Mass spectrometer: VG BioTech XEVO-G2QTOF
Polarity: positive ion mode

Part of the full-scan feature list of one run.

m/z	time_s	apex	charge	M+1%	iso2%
184.984	24	3.5e2	-	-	-
143.958	24	3.2e2	1	8	-
161.970	24	1.4e2	-	-	-
145.930	25	2.5e2	-	-	-
149.931	25	1.4e2	-	-	-
117.935	25	3.3e2	-	-	-
107.949	25	2.0e2	-	-	-
97.965	25	1.5e2	-	-	-
159.962	26	2.2e2	-	-	-
163.939	26	2.9e2	-	-	-
97.969	26	2.1e2	-	-	-
142.959	27	2.7e2	-	-	-
169.973	27	1.5e2	-	-	-
96.963	27	1.2e2	-	-	-
171.992	27	1.7e2	-	-	-
149.927	27	1.3e2	-	-	-
163.934	27	1.4e2	-	-	-
130.008	27	2.4e2	-	-	-
143.963	27	1.9e2	-	-	-
161.968	27	1.8e2	-	-	-
139.962	28	2.0e2	-	-	-
154.967	28	1.7e2	-	-	-
186.957	28	7.6e2	-	-	-
145.955	28	1.5e2	-	-	-
130.004	28	2.7e2	-	-	-
142.962	29	1.6e2	-	-	-
156.964	30	1.8e2	-	-	-
111.019	31	1.3e2	-	-	-
159.967	31	3.6e2	-	-	-
145.952	31	1.4e2	-	-	-
171.993	32	1.5e2	-	-	-
182.962	32	1.8e2	-	-	-
96.960	32	1.6e2	-	-	-
118.944	32	3.0e2	-	-	-
128.970	32	1.3e2	-	-	-
107.950	33	1.6e2	-	-	-
159.962	33	2.6e2	1	18	-
130.007	34	2.2e2	-	-	-
149.928	34	1.5e2	-	-	-
159.970	35	2.4e2	-	-	-
145.927	36	1.9e2	-	-	-
143.957	37	3.0e2	-	-	-
113.963	37	3.8e2	-	-	-
159.966	37	3.1e2	-	-	-
169.975	37	1.3e2	-	-	-
163.940	37	2.8e2	-	-	-
186.955	38	5.4e2	-	-	-
156.966	39	1.8e2	-	-	-
107.949	39	1.4e2	-	-	-
96.962	40	2.2e2	-	-	-
145.929	40	1.8e2	-	-	-
171.991	40	1.3e2	-	-	-
97.968	40	1.8e2	-	-	-
186.958	41	5.9e2	-	-	-
146.165	42	9.0e2	-	-	-
94.044	44	7.7e2	-	-	-
82.013	44	7.4e2	-	-	-
82.536	44	4.3e2	-	-	-
338.921	44	2.6e2	-	-	-
411.927	45	7.9e2	-	-	-
88.989	45	7.1e2	-	-	-
68.981	45	7.0e2	-	-	-
585.897	45	6.7e2	-	-	-
272.944	45	3.6e2	-	-	-
87.992	45	3.3e2	-	-	-
644.890	45	3.1e2	-	-	-
172.975	45	2.3e2	-	-	-
129.137	45	2.2e2	-	-	-
74.032	45	1.3e2	-	-	-
173.126	51	4.7e2	-	-	-
221.026	51	4.2e2	-	-	-
174.884	52	7.9e2	-	-	-
176.091	52	4.3e2	-	-	-
249.038	53	8.7e2	-	-	-
109.028	53	7.9e2	-	-	-
120.066	53	7.9e2	-	-	-
134.043	53	6.9e2	-	-	-
258.108	53	4.6e2	-	-	-
162.112	53	6.0e2	-	-	-
173.020	53	4.8e2	-	-	-
322.149	53	2.0e2	-	-	-
247.058	56	7.2e2	-	-	-
293.063	56	5.4e2	-	-	-
117.054	56	5.0e2	-	-	-
157.050	56	4.9e2	-	-	-
448.166	56	3.0e2	-	-	-
192.085	56	1.4e2	-	-	-
163.059	57	8.6e2	-	-	-
97.028	57	7.3e2	-	-	-
115.039	57	5.9e2	-	-	-
186.074	57	5.6e2	-	-	-
168.066	57	4.4e2	-	-	-
183.088	57	4.3e2	-	-	-
69.032	57	4.0e2	-	-	-
188.092	57	3.5e2	-	-	-
99.043	57	3.5e2	-	-	-
143.033	57	3.3e2	-	-	-
162.076	57	2.4e2	-	-	-
73.027	57	1.3e2	-	-	-
345.130	58	8.6e2	-	-	-
